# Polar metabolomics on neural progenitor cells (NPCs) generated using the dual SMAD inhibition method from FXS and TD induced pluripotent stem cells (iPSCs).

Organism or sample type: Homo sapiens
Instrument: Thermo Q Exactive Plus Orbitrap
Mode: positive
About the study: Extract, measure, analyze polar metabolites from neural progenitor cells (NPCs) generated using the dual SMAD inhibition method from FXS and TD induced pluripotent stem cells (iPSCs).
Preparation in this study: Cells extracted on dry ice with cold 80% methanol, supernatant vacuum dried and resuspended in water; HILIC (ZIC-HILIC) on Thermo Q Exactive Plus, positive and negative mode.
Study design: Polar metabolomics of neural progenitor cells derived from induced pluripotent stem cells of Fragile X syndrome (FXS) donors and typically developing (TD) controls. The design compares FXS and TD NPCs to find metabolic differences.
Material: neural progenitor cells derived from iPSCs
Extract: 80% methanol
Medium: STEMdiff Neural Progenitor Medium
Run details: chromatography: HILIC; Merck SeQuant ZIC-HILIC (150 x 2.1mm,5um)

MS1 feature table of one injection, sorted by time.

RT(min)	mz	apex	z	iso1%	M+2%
9.55	556.793	1.9e5	-	-	-
9.55	461.919	1.6e5	-	-	-
9.55	658.742	1.4e5	-	-	-
9.55	283.019	1.3e5	-	-	-
9.55	109.029	1.1e5	-	-	-
9.55	256.048	1.0e5	-	-	-
9.55	261.037	9.8e4	-	-	-
9.55	578.775	9.7e4	-	-	-
9.55	238.180	7.6e4	-	-	-
9.55	319.161	6.7e4	-	-	-
9.55	621.818	5.8e4	-	-	-
9.55	194.154	5.6e4	-	-	-
9.55	201.123	5.2e4	-	-	-
9.57	396.861	1.8e5	-	-	-
9.57	454.816	9.1e4	-	-	-
9.57	233.059	6.8e4	-	-	-
9.57	211.096	5.8e4	-	-	-
9.57	251.070	5.1e4	-	-	-
9.57	205.004	4.8e4	-	-	-
9.57	168.102	4.5e4	-	-	-
9.60	90.055	3.7e5	-	-	-
9.60	290.146	2.2e5	-	-	-
9.60	248.076	1.9e5	-	-	-
9.60	357.055	1.7e5	-	-	-
9.60	114.055	1.2e5	-	-	-
9.60	380.131	8.7e4	-	-	-
9.60	430.862	8.5e4	-	-	-
9.60	373.911	7.7e4	-	-	-
9.60	482.996	5.7e4	-	-	-
9.60	223.084	5.7e4	-	-	-
9.60	138.091	4.9e4	-	-	-
9.60	278.211	4.4e4	-	-	-
9.60	165.077	3.9e4	-	-	-
9.62	256.928	3.8e5	-	-	-
9.62	638.928	1.7e5	-	-	-
9.62	460.824	1.6e5	-	-	-
9.62	310.096	1.2e5	-	-	-
9.62	171.005	7.8e4	-	-	-
9.62	415.885	4.9e4	-	-	-
9.62	165.091	4.9e4	-	-	-
9.62	90.018	4.8e4	-	-	-
9.62	120.089	4.6e4	-	-	-
9.64	262.139	2.3e5	-	-	-
9.64	376.971	1.8e5	-	-	-
9.64	224.073	7.6e4	-	-	-
9.64	660.909	7.2e4	-	-	-
9.64	171.157	4.9e4	-	-	-
9.64	153.066	4.8e4	-	-	-
9.64	182.009	4.8e4	-	-	-
9.64	174.149	4.3e4	-	-	-
9.67	134.027	4.4e5	-	-	-
9.67	267.064	3.4e5	-	-	-
9.67	474.948	6.2e4	-	-	-
9.67	126.091	5.6e4	-	-	-
9.67	300.217	4.3e4	-	-	-
9.69	320.021	1.8e5	-	-	-
9.69	304.161	1.8e5	-	-	-
9.69	278.994	1.6e5	-	-	-
9.69	341.054	9.8e4	-	-	-
9.69	498.809	8.7e4	-	-	-
9.69	206.055	7.4e4	-	-	-
9.69	378.966	6.7e4	-	-	-
9.69	154.086	6.4e4	-	-	-
9.69	267.038	5.0e4	-	-	-
9.69	436.342	4.1e4	-	-	-
9.69	160.043	3.7e4	-	-	-
9.72	389.132	4.9e5	1	14	-
9.72	243.026	1.6e5	-	-	-
9.72	322.016	9.6e4	-	-	-
9.72	379.916	7.8e4	-	-	-
9.72	280.990	7.3e4	-	-	-
9.72	261.030	6.9e4	-	-	-
9.72	106.087	5.8e4	-	-	-
9.72	181.122	5.4e4	-	-	-
9.72	418.842	5.4e4	-	-	-
9.72	186.008	5.3e4	-	-	-
9.72	358.935	5.0e4	-	-	-
9.72	198.112	4.6e4	-	-	-
9.72	207.138	4.6e4	-	-	-
9.74	112.051	3.6e5	-	-	-
9.74	142.948	3.3e5	-	-	-
9.74	346.041	2.9e5	-	-	-
9.74	358.876	2.7e5	-	-	-
9.74	278.910	1.9e5	-	-	-
9.74	469.049	1.2e5	-	-	-
9.74	456.840	9.1e4	-	-	-
9.74	313.029	8.6e4	-	-	-
9.74	197.154	6.7e4	-	-	-
9.74	169.097	5.4e4	-	-	-
9.74	588.086	5.0e4	-	-	-
9.74	82.066	4.0e4	-	-	-
9.76	380.858	1.4e5	-	-	-
9.76	292.102	1.2e5	-	-	-
9.76	436.866	1.2e5	-	-	-
9.76	219.005	1.1e5	-	-	-
9.76	262.907	6.5e4	-	-	-
9.76	155.107	5.7e4	-	-	-
9.76	134.071	5.7e4	-	-	-
9.76	151.087	5.5e4	-	-	-
9.76	237.016	5.2e4	-	-	-
9.76	283.122	5.1e4	-	-	-
9.76	223.173	4.8e4	-	-	-
9.79	205.082	2.6e5	-	-	-
9.79	394.091	1.9e5	-	-	-
9.79	316.894	6.8e4	-	-	-
9.79	200.201	5.9e4	-	-	-
9.79	105.045	5.8e4	-	-	-
9.79	111.044	5.3e4	-	-	-
9.79	124.112	4.4e4	-	-	-
9.81	273.037	1.8e5	-	-	-
9.81	105.104	6.8e4	-	-	-
9.81	339.968	5.9e4	-	-	-
9.81	122.097	5.9e4	-	-	-
9.83	276.155	2.3e5	-	-	-
9.83	303.047	1.6e5	-	-	-
9.83	336.105	1.1e5	-	-	-
9.83	215.154	9.7e4	-	-	-
9.83	455.090	8.7e4	-	-	-
9.83	435.937	8.6e4	-	-	-
9.83	420.095	7.7e4	-	-	-
9.83	258.663	6.9e4	-	-	-
9.83	132.115	6.3e4	-	-	-
9.83	324.217	4.7e4	-	-	-
9.86	339.046	1.5e5	-	-	-
9.86	461.188	9.3e4	-	-	-
9.86	415.951	6.1e4	-	-	-
9.86	226.123	5.4e4	-	-	-
9.86	270.315	5.2e4	-	-	-
9.88	175.083	1.9e5	-	-	-
9.88	199.025	1.9e5	-	-	-
9.88	355.971	1.8e5	-	-	-
9.88	417.029	1.7e5	-	-	-
9.88	122.996	8.1e4	-	-	-
9.88	212.085	7.3e4	-	-	-
9.88	786.063	7.0e4	-	-	-
9.88	516.426	6.5e4	-	-	-
9.88	126.128	6.3e4	-	-	-
9.88	267.159	6.0e4	-	-	-
9.88	360.140	5.6e4	-	-	-
9.88	284.295	5.6e4	-	-	-
9.88	213.094	5.4e4	-	-	-
9.88	649.021	4.8e4	-	-	-
9.91	222.116	5.1e5	-	-	-
9.91	705.023	4.0e5	1	16	-
9.91	181.001	3.0e5	-	-	-
9.91	276.005	2.2e5	-	-	-
9.91	764.082	1.4e5	-	-	-
9.91	567.062	1.3e5	-	-	-
9.91	727.001	1.2e5	-	-	-
9.91	214.099	1.1e5	-	-	-
9.91	184.067	1.1e5	-	-	-
9.91	235.983	7.5e4	-	-	-
9.91	103.062	6.5e4	-	-	-
9.93	627.949	4.3e5	1	28	17
9.93	262.051	3.4e5	-	-	-
9.93	725.926	2.5e5	1	25	-
9.93	97.029	2.4e5	-	-	-
9.93	602.030	2.1e5	-	-	-
9.93	553.061	1.0e5	-	-	-
9.93	551.953	1.0e5	-	-	-
9.93	824.969	9.0e4	-	-	-
9.93	298.115	7.3e4	-	-	-
9.93	96.056	4.8e4	-	-	-
9.93	399.144	4.5e4	-	-	-
9.93	284.961	4.1e4	-	-	-
9.93	168.102	4.0e4	-	-	-
9.95	337.172	4.4e5	1	15	-
9.95	123.075	1.5e5	-	-	-
9.95	546.999	7.0e4	-	-	-
9.95	470.144	6.4e4	-	-	-
9.95	809.011	5.9e4	-	-	-
9.95	182.093	5.4e4	-	-	-
9.95	159.100	5.3e4	-	-	-
9.98	388.181	1.7e5	-	-	-
9.98	612.120	1.1e5	-	-	-
9.98	266.109	1.1e5	-	-	-
9.98	912.005	1.0e5	-	-	-
9.98	290.146	7.1e4	-	-	-
9.98	257.153	6.8e4	-	-	-
9.98	265.126	5.3e4	-	-	-
9.98	150.103	4.3e4	-	-	-
9.98	146.044	4.3e4	-	-	-
9.98	649.931	4.1e4	-	-	-
10.00	589.045	4.3e5	1	24	-
10.00	426.991	1.9e5	-	-	-
10.00	267.174	1.7e5	-	-	-
10.00	567.970	1.6e5	-	-	-
10.00	176.038	1.5e5	-	-	-
10.00	823.761	9.9e4	-	-	-
10.00	450.067	7.6e4	-	-	-
10.00	101.035	6.4e4	-	-	-
10.00	157.170	5.7e4	-	-	-
10.00	464.976	5.3e4	-	-	-
10.00	115.050	4.2e4	-	-	-
10.02	191.066	6.1e5	1	8	-
10.02	398.068	3.7e5	-	-	-
10.02	366.096	2.6e5	-	-	-
10.02	706.225	2.2e5	-	-	-
10.02	139.098	1.8e5	-	-	-
10.02	163.098	1.2e5	-	-	-
10.02	611.026	1.0e5	-	-	-
10.02	274.014	9.5e4	-	-	-
10.02	747.908	9.1e4	-	-	-
10.02	396.197	7.9e4	-	-	-
10.02	167.093	5.3e4	-	-	-
10.02	223.154	4.7e4	-	-	-
10.05	618.198	4.1e5	-	-	-
10.05	364.171	3.0e5	-	-	-
10.05	319.113	2.8e5	-	-	-
10.05	706.082	2.6e5	-	-	-
10.05	364.065	2.4e5	-	-	-
10.05	313.112	1.0e5	-	-	-
10.05	706.654	9.4e4	-	-	-
10.05	184.133	4.7e4	-	-	-
10.05	185.117	4.6e4	-	-	-
10.05	97.065	3.8e4	-	-	-
10.07	617.822	5.6e5	2	45	-
10.07	618.073	4.7e5	-	-	-
10.07	529.987	3.1e5	-	-	-
10.07	538.083	2.4e5	-	-	-
10.07	705.939	2.1e5	-	-	-
10.07	309.165	8.6e4	-	-	-
10.07	213.048	6.7e4	-	-	-
10.07	265.097	6.4e4	-	-	-
10.07	589.952	4.7e4	-	-	-
10.07	278.211	4.4e4	-	-	-
10.10	617.948	5.8e5	-	-	-
10.10	706.368	3.5e5	-	-	-
10.10	617.697	1.9e5	-	-	-
10.10	823.427	8.6e4	-	-	-
10.10	436.866	8.4e4	-	-	-
10.10	618.574	7.3e4	-	-	-
10.10	165.091	5.3e4	-	-	-
10.10	193.108	5.1e4	-	-	-
10.10	168.066	4.7e4	-	-	-
10.10	708.511	4.7e4	-	-	-
10.10	178.098	4.2e4	-	-	-
10.10	251.070	4.0e4	-	-	-
10.12	134.045	4.3e5	-	-	-
10.12	278.910	1.3e5	-	-	-
10.12	414.884	9.7e4	-	-	-
10.14	177.051	4.1e5	-	-	-
10.14	706.511	1.4e5	-	-	-
10.14	358.876	9.6e4	-	-	-
10.14	88.039	8.0e4	-	-	-
10.14	205.118	7.0e4	-	-	-
10.14	186.196	5.3e4	-	-	-
10.14	213.185	5.2e4	-	-	-
10.14	456.840	5.1e4	-	-	-
10.14	319.161	4.9e4	-	-	-
10.14	297.242	4.5e4	-	-	-
10.17	283.019	5.2e5	-	-	-
10.17	127.039	3.2e5	-	-	-
10.17	225.016	2.6e5	-	-	-
10.17	243.026	2.2e5	-	-	-
10.17	207.005	1.4e5	-	-	-
10.17	333.058	1.1e5	-	-	-
10.17	744.082	1.1e5	-	-	-
10.17	278.063	1.0e5	-	-	-
10.17	305.001	6.2e4	-	-	-
10.17	109.029	5.9e4	-	-	-
10.19	261.037	2.6e5	-	-	-
10.19	98.985	2.2e5	-	-	-
10.19	618.449	1.5e5	-	-	-
10.19	705.796	1.4e5	-	-	-
10.19	140.011	6.5e4	-	-	-
10.19	146.154	4.5e4	-	-	-
10.19	172.060	4.1e4	-	-	-
10.21	156.150	5.1e4	-	-	-
10.21	105.070	4.4e4	-	-	-
10.21	142.061	4.3e4	-	-	-
10.21	197.128	4.0e4	-	-	-
10.21	82.066	4.0e4	-	-	-
10.21	222.149	4.0e4	-	-	-
10.24	427.095	1.7e5	-	-	-
10.24	375.114	1.1e5	-	-	-
10.24	243.074	8.8e4	-	-	-
10.24	448.290	7.4e4	-	-	-
10.24	545.003	7.3e4	-	-	-
10.24	167.081	5.9e4	-	-	-
10.24	170.093	5.8e4	-	-	-
10.24	436.342	5.5e4	-	-	-
10.24	264.977	4.9e4	-	-	-
10.26	102.055	4.6e5	-	-	-
10.26	263.087	3.0e5	-	-	-
10.26	349.062	1.9e5	-	-	-
10.26	378.187	1.4e5	-	-	-
10.26	404.202	1.4e5	-	-	-
10.26	392.166	1.2e5	-	-	-
10.26	245.077	1.1e5	-	-	-
10.26	140.995	1.0e5	-	-	-
10.26	88.039	9.4e4	-	-	-
10.26	315.272	6.1e4	-	-	-
10.26	475.203	5.7e4	-	-	-
10.26	81.616	5.6e4	-	-	-
10.26	87.538	5.5e4	-	-	-
10.26	377.229	5.4e4	-	-	-
10.26	198.112	5.3e4	-	-	-
10.26	157.061	4.3e4	-	-	-
10.26	105.034	4.0e4	-	-	-
10.26	153.066	3.9e4	-	-	-
10.29	277.103	4.7e5	-	-	-
10.29	158.045	4.0e5	-	-	-
10.29	187.000	2.8e5	-	-	-
10.29	269.077	2.6e5	-	-	-
10.29	241.082	2.3e5	-	-	-
10.29	408.161	1.5e5	-	-	-
10.29	88.040	1.3e5	-	-	-
10.29	70.130	8.9e4	-	-	-
10.29	76.274	8.3e4	-	-	-
10.29	647.144	7.1e4	-	-	-
10.29	368.093	6.7e4	-	-	-
10.29	391.182	5.8e4	-	-	-
10.31	447.039	1.6e5	-	-	-
10.31	523.021	1.2e5	-	-	-
10.31	425.044	1.1e5	-	-	-
10.31	446.117	1.0e5	-	-	-
10.31	366.150	9.8e4	-	-	-
10.31	136.039	8.4e4	-	-	-
10.31	139.050	6.4e4	-	-	-
10.33	169.097	5.1e4	-	-	-
10.36	208.982	1.9e5	-	-	-
10.36	404.025	1.2e5	-	-	-
10.36	230.964	9.4e4	-	-	-
10.36	185.117	5.8e4	-	-	-
10.38	223.173	5.9e4	-	-	-
10.38	258.110	4.2e4	-	-	-
10.38	124.112	4.2e4	-	-	-
10.40	290.146	2.3e5	-	-	-
10.40	262.139	1.3e5	-	-	-
10.40	324.216	5.0e4	-	-	-
10.40	399.890	4.7e4	-	-	-
10.40	746.097	4.3e4	-	-	-
10.40	144.077	4.0e4	-	-	-
10.43	313.064	2.2e5	-	-	-
10.43	300.983	1.7e5	-	-	-
10.43	380.858	1.4e5	-	-	-
10.43	621.067	9.3e4	-	-	-
10.43	206.055	7.6e4	-	-	-
10.43	221.017	6.6e4	-	-	-
10.43	188.129	5.1e4	-	-	-
10.43	316.894	4.8e4	-	-	-
10.43	440.824	4.4e4	-	-	-
10.43	382.883	4.2e4	-	-	-
10.43	254.939	4.2e4	-	-	-
10.43	186.008	3.9e4	-	-	-
10.45	291.082	4.9e5	1	11	-
10.45	134.045	2.5e5	-	-	-
10.45	379.915	1.4e5	-	-	-
10.45	337.052	7.6e4	-	-	-
10.45	436.866	7.1e4	-	-	-
10.45	484.276	7.0e4	-	-	-
10.45	322.965	6.0e4	-	-	-
10.45	322.873	5.4e4	-	-	-
10.45	204.007	5.2e4	-	-	-
10.45	193.108	4.2e4	-	-	-
10.45	97.065	4.1e4	-	-	-
10.48	395.086	4.9e5	1	12	-
10.48	709.647	3.0e5	-	-	-
10.48	621.193	2.9e5	2	55	-
10.48	261.037	1.9e5	-	-	-
10.48	249.072	7.4e4	-	-	-
10.48	241.216	4.3e4	-	-	-
10.50	710.220	5.6e5	-	-	-
10.50	175.144	5.2e5	1	9	-
10.50	710.363	3.6e5	-	-	-
10.50	827.921	2.7e5	3	113	-
10.50	300.891	1.8e5	-	-	-
10.50	993.504	8.1e4	-	-	-
10.50	278.881	5.4e4	-	-	-
10.50	170.092	4.9e4	-	-	-
10.50	382.865	4.8e4	-	-	-
10.50	244.033	4.6e4	-	-	-
10.50	176.093	3.8e4	-	-	-
10.50	182.118	3.7e4	-	-	-
10.52	621.443	4.0e5	-	-	-
10.52	828.088	3.9e5	-	-	-
10.52	340.081	2.8e5	-	-	-
10.52	621.568	2.6e5	-	-	-
10.52	164.930	1.5e5	-	-	-
10.52	828.756	9.4e4	-	-	-
10.52	290.098	7.2e4	-	-	-
10.52	362.062	5.9e4	-	-	-
10.52	303.921	4.8e4	-	-	-
10.55	709.790	5.9e5	1	15	-
10.55	621.318	4.5e5	-	-	-
10.55	262.907	2.1e5	-	-	-
10.55	710.506	1.8e5	-	-	-
10.55	827.754	8.0e4	-	-	-
10.55	158.922	6.0e4	-	-	-
10.57	828.422	2.4e5	-	-	-
10.57	218.984	1.2e5	-	-	-
10.57	710.649	9.5e4	-	-	-
10.57	281.939	6.7e4	-	-	-
10.57	183.975	6.4e4	-	-	-
10.57	458.848	5.9e4	-	-	-
10.57	106.087	5.6e4	-	-	-
10.57	271.226	5.5e4	-	-	-
10.57	280.984	4.8e4	-	-	-
10.57	236.164	4.6e4	-	-	-
